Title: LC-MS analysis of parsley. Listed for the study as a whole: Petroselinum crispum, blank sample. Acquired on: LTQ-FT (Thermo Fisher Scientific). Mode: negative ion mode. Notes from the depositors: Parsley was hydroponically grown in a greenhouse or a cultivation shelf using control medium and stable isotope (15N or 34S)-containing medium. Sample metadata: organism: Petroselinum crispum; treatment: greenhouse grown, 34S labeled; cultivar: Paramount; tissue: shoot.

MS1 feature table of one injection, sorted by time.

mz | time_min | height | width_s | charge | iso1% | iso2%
455.1408 | 26.06 | 1.8e4 | 11 | 1 | 17 | -
421.1352 | 26.24 | 5.7e4 | 23 | 1 | 14 | 2
375.1298 | 26.24 | 2.8e4 | 20 | 1 | 15 | -
439.1459 | 26.24 | 1.9e4 | 20 | 1 | 18 | -
393.1767 | 26.53 | 2.2e4 | 18 | 1 | 14 | -
357.1404 | 26.68 | 1.7e4 | 14 | 1 | 13 | -
295.1035 | 26.82 | 9.2e4 | 14 | - | - | -
309.1193 | 26.82 | 3.0e4 | 39 | 1 | 13 | 3
389.1090 | 26.91 | 7.4e4 | 14 | 1 | 13 | -
541.2138 | 26.91 | 2.8e4 | 27 | 1 | 22 | 3
363.1662 | 26.91 | 2.0e4 | 11 | - | - | -
536.1127 | 27.18 | 5.4e4 | 13 | 1 | 18 | -
591.2142 | 27.18 | 2.6e4 | 16 | 1 | 26 | 4
671.2402 | 27.23 | 8.2e4 | 10 | 1 | 26 | 5
375.1298 | 27.23 | 5.9e4 | 13 | 1 | 14 | -
357.1193 | 27.23 | 1.8e4 | 13 | 1 | 15 | -
659.2767 | 27.27 | 3.4e4 | 43 | - | - | -
477.1251 | 27.31 | 5.4e4 | 13 | 1 | 19 | -
591.2141 | 27.49 | 2.9e4 | 14 | 1 | 22 | -
691.2664 | 27.49 | 1.9e4 | 14 | 1 | 22 | -
397.1353 | 27.58 | 3.4e4 | 17 | 1 | 13 | -
511.2034 | 27.63 | 2.4e4 | 14 | 1 | 17 | -
350.1459 | 27.85 | 5.1e4 | 13 | 1 | 11 | -
507.1722 | 27.85 | 3.9e4 | 16 | 1 | 19 | -
553.1779 | 27.85 | 1.8e4 | 18 | 1 | 20 | -
395.1561 | 27.90 | 7.4e4 | 10 | 1 | 16 | -
807.2955 | 27.98 | 4.7e4 | 18 | 1 | 30 | 6
839.2847 | 27.98 | 2.6e4 | 15 | 1 | 37 | 7
441.1615 | 28.02 | 6.8e4 | 21 | 1 | 16 | 2
327.1299 | 28.11 | 2.5e4 | 15 | 1 | 12 | -
361.1143 | 28.11 | 2.4e4 | 13 | 1 | 16 | -
350.0720 | 28.15 | 2.1e4 | 33 | - | - | -
421.1354 | 28.15 | 1.8e4 | 28 | - | - | -
683.1695 | 28.24 | 2.3e4 | 13 | 1 | 22 | -
891.2798 | 28.28 | 4.7e4 | 13 | 1 | 36 | 9
887.2514 | 28.28 | 4.6e4 | 13 | 1 | 37 | 11
311.1350 | 28.37 | 1.9e4 | 16 | 1 | 12 | -
335.1350 | 28.41 | 1.7e4 | 14 | 1 | 13 | -
411.1875 | 28.50 | 1.7e4 | 32 | 1 | 20 | -
517.1595 | 28.55 | 7.2e4 | 34 | 1 | 13 | 3
407.1560 | 28.59 | 6.1e4 | 16 | 1 | 15 | -
361.1507 | 28.59 | 3.0e4 | 16 | 1 | 15 | -
421.1353 | 28.63 | 5.7e4 | 16 | 1 | 17 | -
535.1671 | 28.63 | 2.0e4 | 18 | 1 | 20 | -
461.1302 | 28.68 | 3.6e4 | 13 | 1 | 18 | -
481.1929 | 28.77 | 4.1e4 | 15 | 1 | 18 | -
493.1563 | 28.85 | 8.9e4 | 15 | 1 | 17 | 2
565.1775 | 28.85 | 4.3e4 | 15 | 1 | 21 | -
429.1403 | 28.85 | 3.0e4 | 15 | 1 | 18 | -
895.3073 | 28.85 | 1.9e4 | 10 | 1 | 40 | -
401.1666 | 28.93 | 3.3e4 | 13 | 1 | 16 | -
459.1721 | 28.93 | 2.2e4 | 13 | 1 | 14 | -
413.1666 | 28.93 | 2.2e4 | 13 | 1 | 13 | -
323.1350 | 28.98 | 2.5e4 | 21 | 1 | 13 | -
493.1927 | 29.02 | 3.8e4 | 11 | 1 | 21 | 2
611.2194 | 29.02 | 2.1e4 | 14 | 1 | 29 | -
381.1768 | 29.08 | 2.9e4 | 14 | 1 | 15 | -
389.1091 | 29.08 | 2.1e4 | 14 | 1 | 17 | -
351.1299 | 29.08 | 1.8e4 | 38 | - | - | -
363.1662 | 29.12 | 4.1e4 | 30 | 1 | 13 | -
507.1721 | 29.12 | 3.3e4 | 22 | 1 | 21 | -
331.0673 | 29.12 | 2.2e4 | 16 | 1 | 18 | -
553.1777 | 29.17 | 3.6e4 | 22 | 1 | 24 | 4
399.1509 | 29.21 | 7.6e4 | 13 | 1 | 13 | -
471.1721 | 29.21 | 2.5e4 | 16 | 1 | 19 | -
625.1984 | 29.21 | 1.8e4 | 22 | 1 | 26 | -
443.1772 | 29.25 | 2.7e4 | 21 | 1 | 16 | -
397.1717 | 29.25 | 2.6e4 | 24 | 1 | 15 | -
347.0985 | 29.34 | 3.4e4 | 16 | 1 | 13 | -
301.0931 | 29.34 | 3.3e4 | 16 | 1 | 13 | -
346.1145 | 29.34 | 2.4e4 | 18 | 1 | 15 | -
391.1610 | 29.43 | 6.4e4 | 16 | 1 | 13 | 1
513.2190 | 29.56 | 3.9e4 | 18 | 1 | 18 | -
381.1768 | 29.56 | 2.4e4 | 10 | - | - | -
425.0561 | 29.61 | 7.9e4 | 16 | 1 | 12 | -
423.0605 | 29.61 | 4.4e4 | 16 | 1 | 13 | -
361.1142 | 29.61 | 4.4e4 | 10 | - | - | -
395.1561 | 29.61 | 2.7e4 | 21 | 1 | 14 | -
441.1615 | 29.61 | 2.7e4 | 18 | 1 | 19 | -
439.1459 | 29.61 | 1.9e4 | 31 | 1 | 20 | -
463.1095 | 29.65 | 5.5e4 | 16 | 1 | 17 | -
409.1717 | 29.69 | 3.4e4 | 18 | - | - | -
407.1561 | 29.86 | 5.3e4 | 15 | 1 | 14 | -
361.1506 | 29.86 | 2.6e4 | 15 | 1 | 18 | -
661.2348 | 29.90 | 2.1e4 | 15 | 1 | 30 | -
593.1725 | 29.95 | 3.0e4 | 20 | 1 | 27 | -
380.1563 | 29.99 | 9.2e4 | 23 | 1 | 13 | -
345.0829 | 29.99 | 7.2e4 | 20 | 1 | 13 | 2
323.1351 | 29.99 | 2.5e4 | 23 | 1 | 14 | -
680.2411 | 29.99 | 2.0e4 | 13 | 1 | 26 | -
659.2195 | 29.99 | 1.8e4 | 20 | 1 | 28 | -
455.1772 | 30.03 | 5.3e4 | 31 | 1 | 18 | -
353.1455 | 30.03 | 2.3e4 | 10 | - | - | -
615.1933 | 30.03 | 1.9e4 | 13 | 1 | 25 | -
449.2031 | 30.12 | 5.5e4 | 15 | 1 | 19 | -
479.1409 | 30.12 | 2.9e4 | 15 | 1 | 22 | -
433.1353 | 30.16 | 7.6e4 | 15 | 1 | 15 | -
405.1405 | 30.16 | 3.7e4 | 36 | 1 | 16 | -
341.1456 | 30.16 | 2.0e4 | 15 | 1 | 16 | -
774.1510 | 30.16 | 1.7e4 | 36 | 1 | 26 | -
495.2084 | 30.20 | 4.4e4 | 26 | 1 | 22 | -
772.1551 | 30.20 | 2.7e4 | 33 | - | - | -
541.2138 | 30.24 | 7.6e4 | 28 | 1 | 19 | 3
353.1454 | 30.24 | 7.6e4 | 15 | 1 | 11 | -
399.1510 | 30.24 | 5.1e4 | 15 | 1 | 12 | -
521.1878 | 30.24 | 3.7e4 | 26 | 1 | 24 | -
363.1662 | 30.29 | 2.1e4 | 13 | - | - | -
379.1612 | 30.33 | 1.9e4 | 21 | 1 | 20 | -
491.1773 | 30.46 | 2.9e4 | 28 | 1 | 21 | -
537.1828 | 30.46 | 2.3e4 | 26 | 1 | 20 | -
410.1751 | 30.55 | 6.9e4 | 10 | - | - | -
381.1770 | 30.55 | 2.2e4 | 15 | 1 | 17 | -
549.1466 | 30.55 | 2.2e4 | 40 | 1 | 25 | -
395.1564 | 30.55 | 1.8e4 | 32 | 1 | 15 | -
561.1861 | 30.59 | 4.6e4 | 20 | 1 | 15 | -
715.3034 | 30.63 | 5.6e4 | 22 | 1 | 31 | 14
473.1882 | 30.63 | 1.7e4 | 19 | 1 | 20 | -
877.3562 | 30.67 | 6.8e4 | 12 | 1 | 36 | 9
709.2933 | 30.67 | 2.7e4 | 14 | 1 | 29 | -
727.3395 | 30.67 | 2.6e4 | 12 | 1 | 45 | -
481.1934 | 30.67 | 2.2e4 | 19 | 1 | 20 | -
426.1622 | 30.67 | 2.0e4 | 14 | 1 | 14 | -
763.3168 | 30.67 | 1.9e4 | 14 | 1 | 33 | 27
721.2766 | 30.71 | 2.7e4 | 16 | 1 | 25 | 6
1159.4688 | 30.71 | 2.6e4 | 11 | 1 | 53 | 15
945.3097 | 30.71 | 2.4e4 | 11 | 1 | 33 | -
809.3119 | 30.71 | 2.2e4 | 14 | 1 | 37 | -
399.1433 | 30.71 | 2.1e4 | 16 | 1 | 14 | 30
673.2933 | 30.75 | 5.9e4 | 21 | 1 | 26 | 6
445.1388 | 30.75 | 5.7e4 | 16 | 1 | 14 | -
399.1333 | 30.75 | 3.7e4 | 16 | 1 | 13 | 17
357.1031 | 30.75 | 2.9e4 | 26 | 1 | 14 | -
381.1227 | 30.75 | 2.3e4 | 16 | 1 | 15 | -
355.1072 | 30.75 | 1.9e4 | 26 | 1 | 16 | -
582.2775 | 30.78 | 5.5e4 | 28 | 1 | 25 | -
831.2586 | 30.78 | 3.0e4 | 14 | 1 | 36 | 16
789.2290 | 30.78 | 1.9e4 | 14 | 1 | 29 | -
511.2039 | 30.82 | 2.5e4 | 26 | 1 | 21 | -
371.1563 | 30.86 | 1.9e4 | 14 | 1 | 14 | -
495.2087 | 30.90 | 8.7e4 | 15 | 1 | 21 | -
445.1930 | 30.90 | 5.8e4 | 17 | 1 | 12 | -
509.1881 | 30.94 | 9.0e4 | 15 | 1 | 22 | 3
927.3350 | 30.94 | 7.6e4 | 14 | 1 | 40 | 11
309.1194 | 30.94 | 6.4e4 | 21 | 1 | 10 | -
895.3084 | 30.94 | 4.1e4 | 17 | 1 | 42 | -
714.3195 | 30.94 | 3.2e4 | 12 | 1 | 26 | 7
682.2933 | 30.94 | 2.3e4 | 12 | 1 | 30 | 15
218.1038 | 31.02 | 4.2e4 | 19 | 1 | 11 | -
467.0967 | 31.02 | 1.8e4 | 28 | 1 | 21 | -
494.1157 | 31.02 | 1.8e4 | 28 | - | - | -
1159.3228 | 31.06 | 2.7e4 | 16 | 1 | 46 | 21
1082.3580 | 31.06 | 2.6e4 | 11 | 1 | 53 | 16
1295.3759 | 31.06 | 1.9e4 | 11 | 1 | 60 | 27
593.1729 | 31.06 | 1.7e4 | 19 | 1 | 29 | -
351.1300 | 31.10 | 6.3e4 | 9 | - | - | -
711.2356 | 31.10 | 5.1e4 | 16 | 1 | 30 | 6
501.2195 | 31.13 | 2.2e4 | 21 | 1 | 17 | -
391.1613 | 31.26 | 2.8e4 | 24 | 1 | 16 | -
461.2032 | 31.26 | 2.5e4 | 17 | 1 | 23 | -
343.0873 | 31.26 | 2.1e4 | 10 | - | - | -
507.2087 | 31.30 | 4.9e4 | 17 | 1 | 22 | -
279.1089 | 31.30 | 4.9e4 | 21 | 1 | 11 | -
337.1507 | 31.30 | 2.4e4 | 21 | - | - | -
469.1931 | 31.34 | 3.9e4 | 14 | 1 | 16 | -
423.1876 | 31.34 | 1.9e4 | 17 | 1 | 19 | -
341.0915 | 31.34 | 1.8e4 | 14 | - | - | -
449.1669 | 31.34 | 1.7e4 | 26 | 1 | 23 | -
643.2822 | 31.37 | 1.8e4 | 24 | 1 | 32 | -
525.2194 | 31.41 | 4.5e4 | 17 | 1 | 21 | -
679.2459 | 31.45 | 2.6e4 | 17 | 1 | 32 | 7
791.2250 | 31.45 | 1.7e4 | 14 | 1 | 30 | -
825.3395 | 31.49 | 2.6e4 | 17 | 1 | 35 | 7
343.0873 | 31.49 | 2.6e4 | 19 | 1 | 14 | -
773.3447 | 31.49 | 2.1e4 | 14 | 1 | 32 | -
341.0916 | 31.49 | 1.8e4 | 12 | 1 | 16 | -
391.1249 | 31.53 | 2.1e4 | 17 | 1 | 17 | -
487.1461 | 31.61 | 3.3e4 | 24 | 1 | 22 | -
325.0933 | 31.61 | 3.1e4 | 24 | 1 | 18 | -
693.2610 | 31.61 | 2.2e4 | 14 | 1 | 31 | -
963.2976 | 31.66 | 4.2e4 | 19 | 1 | 49 | 13
457.1928 | 31.69 | 8.2e4 | 16 | 1 | 15 | -
411.1874 | 31.69 | 7.9e4 | 16 | 1 | 17 | -
887.3394 | 31.69 | 4.8e4 | 11 | 1 | 35 | 9
741.2815 | 31.69 | 2.3e4 | 18 | 1 | 33 | -
951.2976 | 31.73 | 7.6e4 | 23 | 1 | 40 | 15
575.0711 | 31.73 | 2.7e4 | 8 | - | - | -
412.1544 | 31.73 | 1.8e4 | 6 | - | - | -
805.2406 | 31.76 | 4.3e4 | 16 | 1 | 35 | 9
887.3031 | 31.79 | 5.6e4 | 13 | 1 | 38 | 8
513.1829 | 31.83 | 2.0e4 | 23 | 1 | 18 | -
659.1830 | 31.87 | 5.3e4 | 14 | 1 | 29 | 6
375.0935 | 31.87 | 3.2e4 | 23 | 1 | 13 | -
741.2450 | 31.92 | 5.6e4 | 17 | 1 | 27 | 7
511.0760 | 31.92 | 1.7e4 | 8 | - | - | -
823.3080 | 32.00 | 5.8e4 | 15 | 1 | 28 | 7
597.2038 | 32.00 | 2.0e4 | 24 | 1 | 28 | 5
725.2511 | 32.04 | 1.8e4 | 15 | 1 | 26 | -
526.1571 | 32.08 | 2.2e4 | 20 | 1 | 26 | -
873.2870 | 32.08 | 1.9e4 | 15 | 1 | 33 | 9
449.2031 | 32.13 | 5.2e4 | 17 | 1 | 19 | -
